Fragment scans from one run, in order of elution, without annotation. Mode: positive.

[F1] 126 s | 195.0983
MAIN PEAKS [>20%]: 108.957,123.046,132.986,136.074,138.066,150.971,152.948,157.995,162.049,166.985,175.997,177.057,177.110,184.088

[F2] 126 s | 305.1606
MAIN PEAKS [>20%]: 137.058,138.064,158.968,174.001,176.110,181.046,197.059,207.139,225.045,241.141,257.112,263.124,285.181,303.195

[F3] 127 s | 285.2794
MAIN PEAKS [>20%]: 96.090,100.050,112.083,139.114,149.057,151.005,156.003,216.017,230.953,244.920,262.066,264.054,264.187,285.278

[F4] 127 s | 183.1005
MAIN PEAKS [>20%]: 97.969,113.961,119.955,123.081,125.061,125.094,131.973,137.088,141.958,142.962,159.967,165.091,166.094,183.104

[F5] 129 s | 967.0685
MAIN PEAKS [>20%]: 229.922,248.913,265.188,277.921,303.875,308.101,365.098,381.053,635.973,789.988,790.982,922.005,922.110,923.013

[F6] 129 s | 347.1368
MAIN PEAKS [>20%]: 185.079,210.028,317.095
OTHER PEAKS [<20%]: 163.041,184.074,186.084,223.107,239.084,241.119,283.128,285.060,288.041,302.039,342.678

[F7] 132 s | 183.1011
MAIN PEAKS [>20%]: 97.969,98.966,125.982,132.039,141.958,143.956,150.060,152.056,159.967,160.981,161.011,179.001,179.984
OTHER PEAKS [<20%]: 142.978

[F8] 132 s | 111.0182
MAIN PEAKS [>20%]: 78.996,79.014,87.000,87.017,88.022,91.026,97.009,97.025,100.016,101.007
OTHER PEAKS [<20%]: 79.031,81.976,100.873,108.018

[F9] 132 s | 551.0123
MAIN PEAKS [>20%]: 223.005,236.068,283.037,309.153,326.991,470.974,471.162,509.158,519.035,526.993,527.983,528.489,538.511,539.474

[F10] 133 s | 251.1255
MAIN PEAKS [>20%]: 219.043,236.071,251.123
OTHER PEAKS [<20%]: 82.023,93.077,117.999,123.048,128.961,131.072,167.032,172.124,183.101,232.068,232.929

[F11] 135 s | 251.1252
MAIN PEAKS [>20%]: 109.023,139.046,171.105,177.113,188.119,197.059,207.133,218.125,228.065,232.978,241.042,251.125
OTHER PEAKS [<20%]: 93.056,205.085

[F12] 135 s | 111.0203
MAIN PEAKS [>20%]: 79.019,88.021,91.024,97.031,99.015,100.013,100.032,100.937,101.007,102.030
OTHER PEAKS [<20%]: 109.015

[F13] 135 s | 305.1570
MAIN PEAKS [>20%]: 137.059,138.059,145.015,155.000,157.948,165.016,197.051,205.042,205.073,243.135,259.062,275.131,276.099,286.136

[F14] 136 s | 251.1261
MAIN PEAKS [>20%]: 135.087,166.110,173.029,193.087,211.061,251.124
OTHER PEAKS [<20%]: 89.060,97.990,217.164,218.040,219.146,230.017,232.945,234.091

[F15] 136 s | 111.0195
MAIN PEAKS [>20%]: 77.998,79.017,87.000,88.025,90.002,96.007,97.025,98.008,99.016,100.012,100.027,102.099,106.012,109.029

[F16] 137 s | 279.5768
MAIN PEAKS [>20%]: 99.988,127.043,158.990,185.021,200.088,203.066,208.039,211.053,215.926,241.101,246.061,259.069,268.066,278.074

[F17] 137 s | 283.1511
MAIN PEAKS [>20%]: 97.070,113.058,163.084,177.015,181.087,274.010,283.154
OTHER PEAKS [<20%]: 85.960,125.059,157.029,165.065,199.011,241.190,267.145

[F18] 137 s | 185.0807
MAIN PEAKS [>20%]: 90.944,97.991,101.952,111.048,116.973,119.977,125.987,127.978,140.005,148.060,153.051,162.005,166.056,185.083

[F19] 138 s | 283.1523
MAIN PEAKS [>20%]: 133.050,163.975,179.006,193.065,205.125,236.044,239.007,239.075,243.055,247.133,257.802,260.930,260.972,283.149

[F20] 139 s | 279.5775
MAIN PEAKS [>20%]: 111.977,166.084,185.081,189.008,202.046,204.063,212.991,238.066,240.767,241.036,265.035,268.070,273.032,277.079

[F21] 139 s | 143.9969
MAIN PEAKS [>20%]: 84.965,97.064,103.969,104.010,109.063,112.971,117.979,122.022,125.097,125.988,127.077,131.962,132.951,133.013

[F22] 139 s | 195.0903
MAIN PEAKS [>20%]: 98.106,133.034,135.027,135.045,136.067,138.063,150.004,150.053,151.037,161.032,166.087,177.089,177.954,195.090

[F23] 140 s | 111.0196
MAIN PEAKS [>20%]: 79.001,79.017,87.005,88.021,91.026,97.010,97.024,98.004,99.011,100.008,109.019,111.020
OTHER PEAKS [<20%]: 88.998,98.958

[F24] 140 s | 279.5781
MAIN PEAKS [>20%]: 180.033,185.083,219.102,244.073,250.108,256.025,259.063,268.072,269.078
OTHER PEAKS [<20%]: 133.052,137.098,204.043,209.077,221.119

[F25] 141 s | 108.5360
MAIN PEAKS [>20%]: 86.005,89.506,97.517,98.511,99.509,100.014
OTHER PEAKS [<20%]: 89.643,103.371

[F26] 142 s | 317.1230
MAIN PEAKS [>20%]: 91.039,149.057,167.072,180.084,185.083,197.080,209.054,209.081,210.091,219.104,252.082,263.091,280.112,281.102

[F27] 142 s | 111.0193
MAIN PEAKS [>20%]: 79.015,87.001,88.006,96.862,97.010,99.011,100.013,100.034,101.005,102.034,106.017,109.019,109.040,111.023

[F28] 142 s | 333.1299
MAIN PEAKS [>20%]: 137.059,149.064,167.071,171.024,221.074,259.069,274.073,297.044,324.702
OTHER PEAKS [<20%]: 161.095,183.130,225.013,233.997,269.061

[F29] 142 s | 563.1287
MAIN PEAKS [>20%]: 185.083,201.007,205.986,257.024,313.046,318.045,321.080,325.076,339.033,395.978,418.157,517.126,524.513,563.121

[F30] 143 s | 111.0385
MAIN PEAKS [>20%]: 77.998,78.996,79.014,79.995,87.004,90.007,91.006,91.034,97.010,97.029,100.014,108.038
OTHER PEAKS [<20%]: 100.056,101.132

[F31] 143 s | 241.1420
MAIN PEAKS [>20%]: 99.110,109.065,113.983,147.045,155.119,177.018,177.094,201.038,216.070,217.068,219.055,225.108,225.127,241.144

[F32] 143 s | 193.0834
MAIN PEAKS [>20%]: 105.064,111.052,123.965,129.018,135.923,139.109,151.042,153.027,159.073,171.034,174.992,180.041,181.071,193.085

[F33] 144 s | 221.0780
MAIN PEAKS [>20%]: 105.031,112.952,131.001,147.127,170.081,178.996,190.104,203.100,221.080
OTHER PEAKS [<20%]: 149.009,153.989,187.100,191.046

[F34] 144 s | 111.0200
MAIN PEAKS [>20%]: 77.993,79.017,87.003,88.004,88.021,89.002,91.028,97.026,98.008,99.010,100.009,100.030,109.038,111.021

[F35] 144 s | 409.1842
MAIN PEAKS [>20%]: 369.770,407.179,409.183
OTHER PEAKS [<20%]: 126.031,142.099,184.071,193.054,239.087,242.066,278.147,279.153,358.266,387.196,405.732

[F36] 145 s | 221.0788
MAIN PEAKS [>20%]: 127.038,165.159,180.030,181.121,184.161,194.003,198.010,199.118,221.082
OTHER PEAKS [<20%]: 183.810,184.134,204.145

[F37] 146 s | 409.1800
MAIN PEAKS [>20%]: 119.046,409.186
OTHER PEAKS [<20%]: 95.082,109.065,121.030,209.083,218.037,235.012,265.126,278.162,299.185,341.250,359.000,400.135

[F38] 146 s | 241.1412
MAIN PEAKS [>20%]: 96.086,130.053,141.090,149.096,199.087,203.026,207.141,211.076,218.081,221.064,230.068,233.075,236.001,241.142

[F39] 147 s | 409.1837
MAIN PEAKS [>20%]: 148.106,151.076,221.095,223.094,227.065,315.117,321.062,369.977,407.157,409.181
OTHER PEAKS [<20%]: 99.049,247.130,262.995,339.162

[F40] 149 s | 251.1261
MAIN PEAKS [>20%]: 251.127
OTHER PEAKS [<20%]: 107.087,111.084,131.980,148.051,158.993,162.135,169.972,172.979,190.933,191.126,209.071,225.045,246.195

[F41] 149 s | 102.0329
MAIN PEAKS [>20%]: 79.017,88.023,91.025
OTHER PEAKS [<20%]: 75.014,79.115,81.051,82.019,84.961,97.027,97.100

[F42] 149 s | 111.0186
MAIN PEAKS [>20%]: 88.003,88.019,89.023,97.006,97.027,98.028,98.966,99.014,100.014,100.030,100.072,100.956,101.012,109.019

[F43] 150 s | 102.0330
MAIN PEAKS [>20%]: 79.017,88.024,97.028
OTHER PEAKS [<20%]: 79.042,84.958,87.899,91.028,100.034,100.070,102.030

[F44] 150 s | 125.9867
MAIN PEAKS [>20%]: 84.960,100.990,102.971,107.087,108.957,108.986,115.023,125.983
OTHER PEAKS [<20%]: 84.980

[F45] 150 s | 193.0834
MAIN PEAKS [>20%]: 84.998,92.954,109.100,135.050,171.952,174.979,176.029,176.147,182.033,186.222,190.038,193.083
OTHER PEAKS [<20%]: 169.044,171.107

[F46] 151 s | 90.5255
MAIN PEAKS [>20%]: 79.016,88.022,90.524
OTHER PEAKS [<20%]: 79.515,83.516,87.506,88.803

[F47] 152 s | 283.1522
MAIN PEAKS [>20%]: 89.062,95.049,97.066,101.101,137.102,165.088,184.082,251.084,252.183,259.761,261.055,265.141,281.142,283.153

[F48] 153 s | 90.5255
MAIN PEAKS [>20%]: 79.016,79.054,85.115,88.023
OTHER PEAKS [<20%]: 81.022,88.108

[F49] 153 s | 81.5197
MAIN PEAKS [>20%]: 79.017,79.519

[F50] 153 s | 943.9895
MAIN PEAKS [>20%]: 943.983
OTHER PEAKS [<20%]: 164.914,184.052,231.092,291.099,314.001,468.259,522.086,598.761,624.377,702.464,716.139,725.194,805.157

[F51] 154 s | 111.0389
MAIN PEAKS [>20%]: 79.019,87.003,88.005,88.021,91.009,97.009,97.030,100.012,100.131,102.034,111.036
OTHER PEAKS [<20%]: 98.008,100.034,109.031

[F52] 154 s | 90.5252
MAIN PEAKS [>20%]: 79.016,87.004,88.006,88.022
OTHER PEAKS [<20%]: 79.000,88.054

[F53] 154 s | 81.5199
MAIN PEAKS [>20%]: 79.015

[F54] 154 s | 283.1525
MAIN PEAKS [>20%]: 251.087,265.147,283.153
OTHER PEAKS [<20%]: 85.026,86.106,145.109,150.065,155.087,171.066,189.164,236.087,245.088,253.132,263.098

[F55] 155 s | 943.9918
MAIN PEAKS [>20%]: 181.049,270.081,380.998,443.497,456.036,486.091,616.994,661.084,666.139,739.115,786.116,810.723,940.975,943.989

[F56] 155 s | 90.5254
MAIN PEAKS [>20%]: 79.015,88.000,88.022,89.000

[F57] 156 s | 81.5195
MAIN PEAKS [>20%]: 79.016

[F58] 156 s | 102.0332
MAIN PEAKS [>20%]: 79.017,88.023,97.026
OTHER PEAKS [<20%]: 79.088,80.038,84.076,84.958,88.114,89.022,91.028,100.031

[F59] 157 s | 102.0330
MAIN PEAKS [>20%]: 79.016,88.023,91.029,94.916,97.028
OTHER PEAKS [<20%]: 80.013,91.970,97.102,100.031

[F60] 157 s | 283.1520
MAIN PEAKS [>20%]: 95.084,110.104,113.132,126.969,145.051,231.132,242.092,243.092,251.088,261.908,265.139,267.125,281.132,283.149

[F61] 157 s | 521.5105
MAIN PEAKS [>20%]: 237.947,251.123,274.112,279.116,297.171,307.162,337.108,451.492,479.018,498.495,498.690,498.993,507.494,508.009

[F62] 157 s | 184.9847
MAIN PEAKS [>20%]: 99.968,101.035,117.965,117.979,119.050,125.985,127.974,143.042,143.960,144.049,153.066,162.051,167.011,167.107

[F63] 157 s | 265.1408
MAIN PEAKS [>20%]: 91.047,118.040,124.008,159.075,175.113,186.072,197.025,204.076,209.152,245.914,249.109,253.107,255.102,256.101

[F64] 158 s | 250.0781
MAIN PEAKS [>20%]: 107.046,157.099,194.989,199.137,203.072,250.078
OTHER PEAKS [<20%]: 87.049,126.982,154.045,157.069,171.076,193.060,219.096,228.074

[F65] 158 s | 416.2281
MAIN PEAKS [>20%]: 126.051,145.054,159.064,163.079,176.092,176.100,202.107,216.120,247.058,249.098,299.209,387.329,414.186,416.232

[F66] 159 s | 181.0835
MAIN PEAKS [>20%]: 120.082,125.099,128.982,138.029,139.965,141.040,141.952,152.049,152.951,159.068,160.066,181.084
OTHER PEAKS [<20%]: 137.058,163.967

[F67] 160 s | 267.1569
MAIN PEAKS [>20%]: 231.104,249.112,267.154
OTHER PEAKS [<20%]: 128.079,137.140,153.034,187.074,189.049,199.084,207.096,228.071,232.043,236.078,250.111

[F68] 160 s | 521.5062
MAIN PEAKS [>20%]: 99.089,183.098,209.077,231.138,264.070,275.052,281.137,391.673,451.517,460.181,498.486,507.501,508.000,509.994

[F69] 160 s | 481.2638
MAIN PEAKS [>20%]: 481.258
OTHER PEAKS [<20%]: 137.059,141.114,249.117,251.134,267.153,277.238,298.112,309.132,315.116,329.078,367.119,432.228,437.141

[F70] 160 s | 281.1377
MAIN PEAKS [>20%]: 95.102,126.096,159.980,169.052,189.043,194.101,219.099,226.127,235.134,241.011,247.080,262.182,263.117,281.137

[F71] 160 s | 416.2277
MAIN PEAKS [>20%]: 158.957,181.063,202.108,203.049,203.106,205.079,217.118,254.130,259.056,283.087,375.051,375.105,404.067,416.228

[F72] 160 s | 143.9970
MAIN PEAKS [>20%]: 84.957,104.010,104.028,113.062,115.967,122.017,122.055,125.984,127.005,130.992,143.996
OTHER PEAKS [<20%]: 101.950,125.097

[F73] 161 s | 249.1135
MAIN PEAKS [>20%]: 191.101,213.111,231.126,249.115
OTHER PEAKS [<20%]: 121.101,127.038,129.085,165.093,175.100,185.121,195.144,211.078,218.819,232.119

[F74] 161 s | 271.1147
MAIN PEAKS [>20%]: 164.150,213.109,271.114
OTHER PEAKS [<20%]: 135.126,137.063,157.163,173.021,179.054,183.090,189.139,226.032,229.211,250.086,269.172

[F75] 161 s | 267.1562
MAIN PEAKS [>20%]: 98.989,111.082,129.063,148.082,195.108,209.107,231.101,249.114,267.160
OTHER PEAKS [<20%]: 111.117,143.090,199.003,237.118,250.161

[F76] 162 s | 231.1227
MAIN PEAKS [>20%]: 97.992,99.086,111.075,157.089,177.094,178.097,183.082,184.115,192.104,193.879,195.105,213.115,214.041,231.124

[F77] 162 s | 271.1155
MAIN PEAKS [>20%]: 271.115
OTHER PEAKS [<20%]: 99.047,102.971,135.078,153.106,167.065,176.121,195.007,226.109,236.127,237.180,243.061,253.110,259.174

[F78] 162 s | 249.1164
MAIN PEAKS [>20%]: 83.084,95.084,122.114,157.081,161.058,167.110,191.101,207.064,211.050,213.110,214.126,231.120,232.128,249.113

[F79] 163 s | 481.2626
MAIN PEAKS [>20%]: 481.263
OTHER PEAKS [<20%]: 137.057,183.063,225.093,236.114,239.062,255.156,267.132,282.181,310.001,342.032,371.119,417.042,478.311

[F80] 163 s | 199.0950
MAIN PEAKS [>20%]: 98.972,110.100,125.003,148.075,153.096,154.978,158.011,163.056,177.089,184.120,188.043,189.060,196.094,199.095

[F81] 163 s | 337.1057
MAIN PEAKS [>20%]: 128.081,178.958,211.082,217.156,233.045,235.076,251.122,265.139,276.056,283.154,289.059,305.104,307.047,337.104

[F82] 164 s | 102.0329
MAIN PEAKS [>20%]: 79.016,88.023,100.032
OTHER PEAKS [<20%]: 81.015,82.021,91.026,92.022,97.029

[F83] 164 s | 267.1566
MAIN PEAKS [>20%]: 115.000,125.023,159.084,170.070,171.084,187.069,192.093,209.126,213.154,224.094,249.112,249.148,250.112,267.160

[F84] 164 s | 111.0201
MAIN PEAKS [>20%]: 79.019,82.021,88.001,88.021,91.007,96.006,97.031,98.966,100.013,100.032,102.078
OTHER PEAKS [<20%]: 79.079,88.075,107.964

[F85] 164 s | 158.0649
MAIN PEAKS [>20%]: 81.045,83.085,95.071,97.964,97.992,111.081,112.082,112.988,113.095,115.005,131.005,140.077,147.060,155.065

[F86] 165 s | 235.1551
MAIN PEAKS [>20%]: 107.085,113.060,125.095,126.105,131.097,143.045,162.104,176.013,189.091,190.131,205.090,211.024,216.078,218.148

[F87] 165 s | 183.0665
MAIN PEAKS [>20%]: 93.073,123.046,126.015,140.046,141.959,142.051,142.973,151.061,155.071,161.013,162.008,174.080,181.054,183.067

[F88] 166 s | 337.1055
MAIN PEAKS [>20%]: 205.125,207.067,221.065,254.089,258.073,305.103,314.098,316.142,333.036,337.108
OTHER PEAKS [<20%]: 180.065,194.045,279.113,298.064

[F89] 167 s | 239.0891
MAIN PEAKS [>20%]: 239.091
OTHER PEAKS [<20%]: 85.101,109.100,155.112,156.097,175.074,176.074,178.070,189.095,199.064,199.096,208.065,210.065,217.115

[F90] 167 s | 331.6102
MAIN PEAKS [>20%]: 98.974,123.043,127.036,167.070,177.010,181.050,199.118,201.075,249.119,266.070,299.062,313.131,320.103,329.089

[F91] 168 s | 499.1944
MAIN PEAKS [>20%]: 499.194
OTHER PEAKS [<20%]: 109.102,151.038,207.050,255.118,308.982,313.106,315.064,315.120,347.102,441.480,463.667,465.130,470.170

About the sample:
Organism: Homo sapiens
MS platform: maXis
Sample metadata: material: phone surface swab; method: maXis Impact, ESI positive; time: 4 months after first collection (Time2); extract: ethanol-water (1:1)
Dataset: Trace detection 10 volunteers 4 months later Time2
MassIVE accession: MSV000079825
